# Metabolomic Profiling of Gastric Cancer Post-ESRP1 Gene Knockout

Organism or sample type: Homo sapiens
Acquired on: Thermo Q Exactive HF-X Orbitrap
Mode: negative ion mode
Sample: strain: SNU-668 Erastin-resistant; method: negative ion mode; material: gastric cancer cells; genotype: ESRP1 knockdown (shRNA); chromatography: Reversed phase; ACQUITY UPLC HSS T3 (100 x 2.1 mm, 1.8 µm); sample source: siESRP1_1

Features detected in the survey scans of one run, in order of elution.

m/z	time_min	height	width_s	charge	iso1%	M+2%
258.146	2.63	4.2e5	11	1	20	-
96.969	2.64	2.8e6	5	-	-	-
102.956	2.64	1.2e6	5	-	-	-
330.167	2.64	3.5e5	10	-	-	-
201.124	2.65	6.2e5	9	-	-	-
91.018	2.65	5.4e5	3	-	-	-
130.087	2.66	1.5e6	1	-	-	-
90.999	2.68	3.0e5	3	-	-	-
102.956	2.71	1.1e6	3	-	-	-
486.054	2.71	2.9e5	4	-	-	-
630.577	2.72	4.9e5	3	2	50	-
187.108	2.73	2.5e6	9	-	-	-
642.091	2.73	3.7e5	6	-	-	-
478.057	2.73	3.0e5	4	2	33	-
80.974	2.74	1.1e6	6	-	-	-
642.585	2.75	3.4e5	4	-	-	-
130.087	2.76	1.9e6	2	-	-	-
489.570	2.76	3.2e5	4	-	-	-
509.573	2.77	4.0e5	4	2	39	-
501.576	2.77	3.9e5	3	-	-	-
316.151	2.79	5.8e5	7	1	22	-
426.560	2.79	3.8e5	2	2	33	-
654.097	2.79	3.6e5	4	2	57	-
130.086	2.79	2.2e6	1	-	-	-
231.135	2.79	7.6e5	6	1	12	-
579.080	2.79	5.4e5	4	-	-	-
438.073	2.80	5.0e5	2	-	-	-
878.908	2.80	3.1e5	4	2	97	-
102.956	2.80	1.2e6	1	-	-	-
90.986	2.80	6.1e5	3	-	-	-
374.156	2.81	4.5e5	6	-	-	-
590.594	2.81	4.0e5	3	-	-	-
357.089	2.82	2.7e6	6	-	-	-
80.974	2.82	1.2e6	5	-	-	-
221.093	2.82	3.6e6	5	1	13	-
602.108	2.82	2.8e5	2	-	-	-
579.573	2.82	3.6e5	2	2	35	-
227.103	2.83	2.6e6	7	1	11	-
130.086	2.83	2.5e6	3	-	-	-
358.092	2.83	3.8e5	6	-	-	-
146.081	2.83	3.5e5	5	-	-	-
276.062	2.83	2.9e5	5	-	-	-
96.969	2.84	2.3e6	2	-	-	-
313.089	2.84	4.3e5	6	1	20	-
297.085	2.84	2.9e5	7	-	-	-
102.956	2.84	1.2e6	3	-	-	-
254.080	2.84	3.7e5	5	-	-	-
676.269	2.84	3.5e5	3	1	43	-
113.035	2.84	3.5e5	6	-	-	-
281.091	2.84	2.9e5	6	-	-	-
183.113	2.84	3.4e5	7	-	-	-
303.060	2.85	3.5e5	7	1	23	45
267.096	2.85	1.1e6	7	-	-	-
96.968	2.85	2.1e6	1	-	-	-
344.182	2.86	3.1e5	4	-	-	-
96.969	2.88	2.2e6	2	-	-	-
130.983	2.88	8.6e5	25	-	-	-
102.956	2.88	1.2e6	2	-	-	-
259.130	2.89	1.9e6	6	1	13	-
102.956	2.89	1.3e6	5	-	-	-
91.007	2.89	3.0e5	1	-	-	-
203.844	2.90	3.4e5	63	-	-	-
265.851	2.91	2.9e5	57	-	-	-
422.160	2.91	3.2e5	7	-	-	-
273.109	2.92	1.7e6	5	1	12	-
80.974	2.92	1.3e6	2	-	-	-
346.162	2.93	3.0e5	4	-	-	-
96.969	2.94	2.1e6	3	-	-	-
197.902	2.94	5.0e5	80	-	-	-
392.157	2.94	4.6e5	3	1	18	-
450.163	2.94	4.5e5	3	1	26	-
96.969	2.96	2.0e6	2	-	-	-
217.865	2.96	1.0e6	64	-	-	-
177.844	2.96	5.1e5	67	-	-	-
488.697	2.96	4.1e5	3	2	43	-
219.845	2.96	4.7e5	63	-	-	-
89.039	2.96	4.6e5	3	-	-	-
302.136	2.96	4.3e5	4	1	16	-
315.167	2.96	3.9e5	5	-	-	-
686.141	2.97	1.8e6	4	1	29	8
149.027	2.98	8.2e5	7	-	-	-
163.897	2.98	4.9e5	39	-	-	-
96.969	2.98	2.1e6	2	-	-	-
359.157	2.99	7.7e5	4	1	17	-
102.956	2.99	1.3e6	1	-	-	-
120.954	2.99	6.4e5	30	-	-	-
117.055	2.99	6.2e5	8	-	-	-
259.816	3.00	8.7e5	72	-	-	-
90.987	3.00	7.0e5	2	-	-	-
102.956	3.01	1.4e6	3	-	-	-
221.842	3.01	3.2e5	59	-	-	-
209.833	3.01	1.4e6	65	-	-	-
229.155	3.01	8.2e5	4	1	13	-
358.198	3.01	3.8e5	3	-	-	-
96.969	3.04	1.9e6	2	-	-	-
80.974	3.04	1.4e6	7	-	-	-
244.130	3.04	9.5e5	5	1	14	-
187.873	3.05	6.8e5	64	-	-	-
218.934	3.05	3.1e5	30	-	-	-
215.868	3.06	1.6e6	65	-	-	-
80.974	3.06	1.4e6	2	-	-	-
226.966	3.06	7.5e5	46	-	-	-
189.870	3.06	4.2e5	61	-	-	-
90.987	3.07	5.0e5	3	-	-	-
102.956	3.08	1.4e6	2	-	-	-
102.956	3.09	1.4e6	2	-	-	-
382.100	3.10	2.0e6	3	1	17	-
122.951	3.10	3.1e5	23	-	-	-
160.975	3.10	1.6e6	53	-	-	-
255.822	3.10	2.5e6	80	-	-	-
382.550	3.11	1.4e6	21	2	29	-
274.141	3.11	3.5e5	4	-	-	-
140.917	3.11	1.9e6	23	-	-	-
102.956	3.11	1.5e6	2	-	-	-
149.950	3.11	7.4e5	32	1	12	39
251.104	3.11	5.0e5	4	1	16	-
332.146	3.11	3.8e5	9	-	-	-
120.954	3.12	7.1e5	9	1	16	-
145.050	3.12	5.5e5	5	-	-	-
862.380	3.12	3.5e5	2	1	45	-
159.978	3.14	1.2e6	53	-	-	-
415.231	3.14	2.1e6	3	1	23	-
278.114	3.14	1.0e6	4	1	13	-
342.167	3.14	3.0e5	4	-	-	-
356.111	3.14	3.0e5	2	-	-	-
150.946	3.15	2.5e6	39	-	-	-
157.907	3.15	3.6e5	13	-	-	-
274.956	3.15	2.9e5	23	-	-	-
139.921	3.15	3.7e5	20	-	-	-
182.929	3.15	2.8e5	12	-	-	-
102.956	3.15	1.4e6	1	-	-	-
155.865	3.15	7.4e5	27	-	-	-
142.914	3.15	5.3e5	20	-	-	-
146.982	3.15	5.2e5	10	-	-	-
169.833	3.15	3.0e5	18	-	-	-
252.901	3.16	6.3e5	17	-	-	-
216.937	3.16	6.1e5	33	-	-	-
254.898	3.16	6.0e5	18	-	-	-
138.920	3.16	2.5e6	23	-	-	-
264.927	3.16	5.7e5	19	1	27	23
110.925	3.16	5.2e5	20	-	-	-
89.040	3.16	4.1e5	2	-	-	-
360.141	3.16	3.2e5	4	-	-	-
80.974	3.16	1.5e6	6	-	-	-
155.910	3.16	5.1e5	16	-	-	-
152.943	3.16	3.7e5	21	-	-	-
114.988	3.16	3.0e5	44	-	-	-
272.959	3.17	9.9e5	23	-	-	-
128.891	3.17	6.2e5	18	1	16	109
175.968	3.17	5.5e5	23	1	16	18
179.841	3.17	4.5e5	82	-	-	-
167.936	3.17	3.0e5	16	-	-	-
178.977	3.17	9.2e5	64	-	-	-
747.354	3.17	5.4e5	3	1	38	-
165.939	3.18	6.2e5	15	-	-	-
257.819	3.18	2.4e6	79	-	-	-
262.930	3.18	9.0e5	21	-	-	-
225.897	3.18	4.2e5	66	-	-	-
279.920	3.18	2.8e5	14	1	27	-
221.093	3.18	1.2e6	4	1	12	-
130.983	3.18	1.1e6	20	-	-	-
171.011	3.18	6.6e5	10	-	-	-
112.922	3.18	3.8e5	20	-	-	-
336.120	3.19	1.3e6	3	1	18	-
165.837	3.19	1.0e6	30	-	-	-
229.155	3.20	5.5e5	4	1	18	-
163.839	3.21	1.2e6	30	-	-	-
92.927	3.21	2.0e6	8	-	-	-
335.136	3.21	4.9e5	5	-	-	-
167.833	3.21	3.2e5	10	-	-	-
317.063	3.21	2.6e6	3	1	22	13
297.005	3.21	1.2e6	3	1	18	73
356.182	3.21	3.8e5	3	-	-	-
307.034	3.22	1.9e6	3	1	21	43
116.050	3.22	1.8e6	5	-	-	-
271.070	3.22	1.7e6	3	1	15	-
261.041	3.22	1.4e6	4	1	12	34
239.059	3.22	7.4e5	3	1	15	35
142.065	3.22	6.0e5	3	-	-	-
363.924	3.22	5.5e5	2	-	-	-
249.088	3.22	4.0e5	3	-	-	-
475.146	3.22	3.8e5	2	1	39	-
465.118	3.22	7.5e5	2	1	39	62
365.921	3.22	4.6e5	3	-	-	-
429.154	3.22	2.8e5	3	-	-	-
119.946	3.23	1.3e6	28	-	-	-
277.015	3.23	3.4e5	3	-	-	-
112.985	3.24	2.6e6	5	-	-	-
94.924	3.24	1.4e6	26	-	-	-
227.103	3.24	1.3e6	4	1	12	-
373.172	3.24	7.4e5	8	-	-	-
235.108	3.24	5.1e5	3	-	-	-
108.901	3.24	3.3e5	18	-	-	-
344.182	3.24	3.0e5	3	-	-	-
91.006	3.24	3.0e5	7	-	-	-
460.068	3.24	1.0e6	4	1	42	85
91.019	3.24	7.8e5	3	-	-	-
315.167	3.24	3.6e5	5	-	-	-
367.037	3.25	6.8e5	3	-	-	-
470.097	3.25	5.7e5	3	1	45	62
199.029	3.25	4.2e5	2	-	-	-
259.076	3.25	3.4e5	4	-	-	-
424.104	3.25	2.9e5	3	-	-	-
136.891	3.26	1.1e6	16	-	-	-
331.060	3.26	6.9e5	3	-	-	-
78.958	3.26	5.4e5	32	-	-	-
330.898	3.26	4.0e5	8	1	37	-
143.070	3.26	3.2e5	3	-	-	-
319.959	3.26	3.0e5	6	-	-	-
405.177	3.26	2.8e5	3	-	-	-
360.871	3.26	2.8e6	10	-	-	-
146.965	3.26	1.7e6	20	-	-	-
279.039	3.26	1.1e6	8	1	9	34
160.935	3.26	6.7e5	11	-	-	-
227.140	3.26	6.4e5	21	-	-	-
187.060	3.26	3.8e5	3	-	-	-
300.156	3.26	3.6e5	3	-	-	-
179.055	3.26	3.6e5	4	-	-	-
364.865	3.26	3.1e5	9	-	-	-
625.129	3.26	3.0e5	3	1	50	-
234.009	3.27	3.6e6	4	-	-	-
96.959	3.27	3.0e6	3	-	-	-
151.025	3.27	1.7e6	55	-	-	-
115.920	3.27	1.4e6	15	-	-	-
328.900	3.27	1.2e6	7	-	-	-
122.893	3.27	9.4e5	171	-	-	-
302.135	3.27	7.5e5	3	-	-	-
283.010	3.27	4.3e5	4	-	-	-
322.897	3.27	4.2e5	7	-	-	-
324.894	3.27	4.1e5	8	-	-	-
135.894	3.27	4.1e5	14	-	-	-
228.028	3.27	4.0e5	4	-	-	-
132.922	3.27	3.9e5	8	-	-	-
200.018	3.27	3.5e5	3	-	-	-
319.097	3.27	3.4e5	3	-	-	-
623.131	3.27	3.1e5	3	-	-	-
481.024	3.27	3.0e5	3	-	-	-
258.042	3.27	2.8e5	4	-	-	-
162.055	3.28	3.4e6	4	1	11	-
134.894	3.28	3.3e6	21	-	-	-
455.018	3.28	3.3e6	4	1	32	-
255.991	3.28	3.1e6	5	1	11	65
465.047	3.28	2.9e6	4	1	35	78
236.006	3.28	2.3e6	4	1	14	19
419.054	3.28	1.5e6	3	1	20	52
323.905	3.28	1.4e6	6	1	14	97
620.078	3.28	1.2e6	3	1	47	41
90.027	3.28	1.1e6	62	-	-	-
618.081	3.28	9.8e5	3	1	54	-
346.162	3.28	8.9e5	8	1	19	-
397.072	3.28	8.4e5	3	1	31	66
265.119	3.28	6.5e5	4	-	-	-
281.994	3.28	6.0e5	5	-	-	-
469.041	3.28	5.3e5	3	-	-	-
525.002	3.28	4.9e5	5	1	40	-
327.990	3.28	4.2e5	6	-	-	-
317.961	3.28	3.8e5	7	-	-	-
482.037	3.28	3.5e5	3	-	-	-
328.188	3.28	3.3e5	3	-	-	-
310.046	3.28	2.9e5	6	-	-	-
489.967	3.28	2.8e5	3	-	-	-
457.015	3.28	3.6e6	4	1	31	40
268.017	3.28	1.7e6	6	1	16	-
142.050	3.28	1.1e6	5	-	-	-
199.030	3.28	6.3e5	4	-	-	-
327.899	3.28	5.0e5	5	-	-	-
248.013	3.28	4.6e5	6	-	-	-
280.955	3.28	4.5e5	4	-	-	-
124.890	3.28	3.4e5	32	-	-	-
359.877	3.28	3.3e5	9	-	-	-
488.966	3.28	3.2e5	4	-	-	-
244.038	3.28	1.7e6	4	-	-	-
326.903	3.28	1.4e6	7	-	-	-
148.043	3.28	1.3e6	5	1	10	-
226.031	3.28	1.2e6	4	1	13	-
329.003	3.28	4.8e5	6	-	-	-
235.012	3.28	4.3e5	4	-	-	-
168.835	3.28	3.1e5	21	-	-	-
200.038	3.29	8.6e5	4	-	-	-
253.050	3.29	6.8e5	4	-	-	-
246.035	3.29	5.4e5	4	-	-	-
261.128	3.29	4.9e5	3	-	-	-
200.084	3.29	3.8e5	2	-	-	-
259.985	3.29	3.6e5	4	-	-	-
358.874	3.29	2.3e6	10	-	-	-
316.151	3.29	6.6e5	8	-	-	-
267.023	3.29	5.8e5	5	1	26	-
523.005	3.29	3.8e5	4	-	-	-
361.874	3.29	3.5e5	9	-	-	-
362.868	3.29	1.5e6	10	-	-	-
313.015	3.29	8.9e5	10	-	-	-
304.983	3.29	5.3e5	11	-	-	-
271.965	3.29	3.8e5	5	-	-	-
330.167	3.30	8.5e5	4	1	16	-
331.070	3.30	3.2e5	3	-	-	-
200.079	3.30	3.1e5	2	-	-	-
314.010	3.30	1.8e6	12	1	18	-
198.027	3.30	1.5e6	3	-	-	-
301.984	3.31	3.3e6	13	1	21	76
96.959	3.31	2.8e6	1	-	-	-
261.088	3.31	1.4e6	4	-	-	-
128.034	3.31	1.3e6	66	-	-	-
181.050	3.31	1.2e6	4	1	13	-
291.955	3.31	1.9e6	17	-	-	-
305.978	3.31	6.3e5	13	-	-	-
301.080	3.31	5.5e5	4	-	-	-
318.974	3.31	4.4e5	13	-	-	-
359.139	3.31	4.0e5	3	1	34	-
371.968	3.31	3.9e5	14	-	-	-
333.091	3.31	3.3e5	3	-	-	-
362.139	3.31	3.2e5	4	-	-	-
80.974	3.32	1.9e6	9	-	-	-
295.949	3.32	8.8e5	17	-	-	-
462.199	3.32	4.9e5	3	1	26	-
293.953	3.32	2.2e6	16	-	-	-
332.059	3.32	1.3e6	3	1	12	47
134.046	3.32	4.9e5	4	-	-	-
393.141	3.32	4.1e5	3	-	-	-
342.087	3.32	3.2e5	3	-	-	-
387.188	3.33	9.9e5	5	-	-	-
158.081	3.33	9.9e5	6	-	-	-
198.084	3.33	5.8e5	3	-	-	-
112.985	3.34	2.8e6	2	-	-	-
91.018	3.34	7.4e5	5	-	-	-
293.114	3.35	4.6e5	4	-	-	-
259.112	3.35	2.9e5	3	-	-	-
369.971	3.36	5.0e5	14	-	-	-
392.148	3.36	4.3e5	4	1	28	-
320.971	3.36	3.8e5	14	-	-	-
262.141	3.36	3.0e5	10	-	-	-
263.135	3.37	7.3e5	10	-	-	-
144.923	3.37	4.8e5	17	-	-	-
197.980	3.37	3.9e5	7	-	-	-
96.959	3.38	2.6e6	2	-	-	-
374.156	3.38	9.4e5	6	-	-	-
294.954	3.38	4.1e5	17	-	-	-
192.975	3.38	3.4e5	19	-	-	-
308.125	3.38	2.8e5	3	-	-	-
261.137	3.38	2.0e6	12	-	-	-
292.957	3.38	3.7e5	17	-	-	-
407.932	3.38	3.1e5	12	-	-	-
221.058	3.39	2.8e5	5	-	-	-
92.927	3.39	2.1e6	11	-	-	-
96.969	3.39	1.6e6	15	-	-	-
80.974	3.39	1.9e6	5	-	-	-
271.166	3.40	9.1e5	13	-	-	-
288.156	3.40	6.3e5	6	-	-	-
167.833	3.41	3.9e5	22	-	-	-
130.983	3.41	1.0e6	7	-	-	-
366.130	3.41	4.3e5	3	-	-	-
316.151	3.41	7.1e5	4	1	14	-
96.959	3.42	2.8e6	1	-	-	-
165.836	3.42	1.4e6	153	-	-	-
112.985	3.43	3.6e6	5	-	-	-
102.956	3.43	1.5e6	14	-	-	-
229.155	3.43	1.6e6	4	1	11	-
360.177	3.44	4.3e5	7	-	-	-
388.172	3.45	1.2e6	3	-	-	-
92.927	3.46	2.3e6	4	-	-	-
108.901	3.46	4.3e5	8	-	-	-
213.889	3.46	4.2e5	16	-	-	-
267.081	3.46	3.9e5	3	-	-	-
111.019	3.47	1.4e6	7	-	-	-
219.845	3.47	4.5e5	93	-	-	-
410.156	3.48	3.7e5	3	1	23	-
92.927	3.49	2.2e6	1	-	-	-
89.039	3.49	3.7e5	4	-	-	-
985.494	3.49	2.9e5	5	-	-	-
89.008	3.50	3.3e5	5	-	-	-
401.204	3.51	6.1e5	3	-	-	-
784.149	3.52	1.2e6	4	1	33	12
350.135	3.52	3.8e5	6	-	-	-
246.080	3.52	2.8e5	3	-	-	-
96.959	3.52	2.7e6	4	-	-	-
259.130	3.52	5.6e5	4	1	15	-
91.000	3.52	3.0e5	4	-	-	-
102.956	3.53	1.8e6	8	-	-	-
80.974	3.54	2.1e6	4	-	-	-
129.055	3.54	1.4e6	7	-	-	-
220.064	3.54	1.6e6	3	1	10	6
108.901	3.55	4.0e5	5	-	-	-
284.161	3.55	3.5e5	5	-	-	-
207.931	3.55	5.3e5	46	-	-	-
415.219	3.55	2.9e5	3	-	-	-
213.022	3.55	4.1e5	5	-	-	-
225.897	3.55	3.8e5	64	-	-	-
473.224	3.55	2.8e5	3	-	-	-
92.927	3.56	2.4e6	5	-	-	-
277.123	3.56	1.2e6	3	1	11	-
313.099	3.56	9.9e5	3	1	14	41
89.039	3.57	3.7e5	7	-	-	-
80.974	3.57	2.3e6	3	-	-	-
342.167	3.57	4.6e5	4	-	-	-
322.141	3.58	4.4e5	3	1	17	-
92.927	3.58	2.5e6	1	-	-	-
110.925	3.58	1.0e6	14	-	-	-
202.054	3.58	3.8e5	3	-	-	-
96.959	3.58	2.6e6	1	-	-	-
111.019	3.58	1.3e6	4	-	-	-
130.983	3.59	1.2e6	11	-	-	-
